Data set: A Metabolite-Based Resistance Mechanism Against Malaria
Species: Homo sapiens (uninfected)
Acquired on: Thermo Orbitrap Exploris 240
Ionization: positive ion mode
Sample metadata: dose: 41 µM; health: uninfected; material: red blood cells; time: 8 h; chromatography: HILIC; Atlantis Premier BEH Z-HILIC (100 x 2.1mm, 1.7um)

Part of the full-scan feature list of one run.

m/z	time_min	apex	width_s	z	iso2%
347.9735	7.62	5.2e4	5	-	-
356.8116	7.62	4.9e4	19	-	-
112.8954	7.64	2.4e5	16	-	-
358.8339	7.64	2.0e5	21	-	-
122.9204	7.64	1.6e5	8	-	-
276.8708	7.65	1.1e5	24	-	-
290.8296	7.65	9.6e4	9	-	-
114.8925	7.65	9.6e4	11	-	-
122.9190	7.65	9.3e4	8	-	-
459.3072	7.65	7.8e4	17	-	-
290.8678	7.65	6.4e4	10	-	-
290.8221	7.65	6.0e4	6	-	-
696.6767	7.65	5.7e4	10	-	-
206.8743	7.65	5.0e4	12	-	-
122.9171	7.65	4.6e4	8	-	-
114.8936	7.65	4.2e4	10	-	-
144.1016	7.67	3.0e5	4	-	-
182.0574	7.67	2.7e5	5	-	-
206.8804	7.67	1.7e5	12	-	-
292.8358	7.67	9.9e4	11	-	-
880.0755	7.67	6.2e4	9	1	63
212.8514	7.67	4.2e4	10	-	-
280.8179	7.69	2.5e5	14	-	-
444.7931	7.69	9.1e4	20	-	-
270.8547	7.69	9.1e4	34	-	-
210.8877	7.69	6.9e4	6	-	-
450.7379	7.69	6.8e4	13	-	-
290.8263	7.69	6.1e4	7	-	-
366.7765	7.69	5.6e4	9	-	-
122.9302	7.69	5.2e4	8	-	-
122.9428	7.69	4.3e4	9	-	-
274.8728	7.70	5.0e5	22	-	-
214.0835	7.70	3.7e5	5	-	-
882.5709	7.70	2.3e5	8	-	-
397.8129	7.70	2.1e5	4	-	-
526.7562	7.70	2.0e5	11	-	-
481.7738	7.70	1.7e5	4	-	-
313.8517	7.70	9.9e4	5	-	-
528.7542	7.70	8.5e4	22	-	-
364.7790	7.70	6.8e4	11	-	-
